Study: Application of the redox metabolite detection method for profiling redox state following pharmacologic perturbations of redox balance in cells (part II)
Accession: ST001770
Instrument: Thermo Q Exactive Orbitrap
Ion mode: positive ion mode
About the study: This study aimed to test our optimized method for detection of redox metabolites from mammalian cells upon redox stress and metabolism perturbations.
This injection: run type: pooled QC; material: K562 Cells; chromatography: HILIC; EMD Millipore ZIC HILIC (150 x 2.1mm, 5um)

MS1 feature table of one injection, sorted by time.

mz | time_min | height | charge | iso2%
125.036 | 2.75 | 9.7e4 | - | -
126.128 | 2.75 | 8.7e4 | - | -
159.117 | 2.75 | 8.4e4 | - | -
100.076 | 2.75 | 8.2e4 | - | -
472.207 | 2.78 | 3.7e5 | - | -
175.179 | 2.78 | 3.7e5 | - | -
356.279 | 2.78 | 2.9e5 | - | -
83.060 | 2.78 | 1.9e5 | - | -
111.091 | 2.78 | 1.4e5 | - | -
103.074 | 2.78 | 1.4e5 | - | -
325.142 | 2.78 | 9.4e4 | - | -
283.174 | 2.78 | 6.2e4 | - | -
371.211 | 2.82 | 4.3e5 | - | -
116.107 | 2.82 | 3.7e5 | - | -
213.074 | 2.82 | 2.7e5 | - | -
132.065 | 2.82 | 2.3e5 | - | -
251.185 | 2.82 | 1.8e5 | - | -
73.048 | 2.82 | 1.8e5 | - | -
90.055 | 2.82 | 1.6e5 | - | -
86.071 | 2.82 | 1.5e5 | - | -
144.927 | 2.82 | 1.5e5 | - | -
219.082 | 2.82 | 1.4e5 | - | -
136.021 | 2.82 | 1.4e5 | - | -
175.436 | 2.82 | 1.2e5 | - | -
664.461 | 2.82 | 1.0e5 | - | -
74.079 | 2.82 | 1.0e5 | - | -
444.331 | 2.82 | 9.7e4 | - | -
268.174 | 2.82 | 9.6e4 | - | -
443.071 | 2.82 | 8.1e4 | - | -
175.182 | 2.85 | 4.0e5 | - | -
249.205 | 2.85 | 1.9e5 | - | -
194.117 | 2.85 | 1.5e5 | - | -
438.378 | 2.85 | 1.3e5 | - | -
611.183 | 2.85 | 1.1e5 | - | -
119.085 | 2.89 | 1.3e5 | - | -
100.112 | 2.93 | 1.9e5 | - | -
532.384 | 2.93 | 1.7e5 | - | -
620.435 | 2.93 | 1.6e5 | - | -
144.065 | 2.93 | 1.4e5 | - | -
224.029 | 2.93 | 1.2e5 | - | -
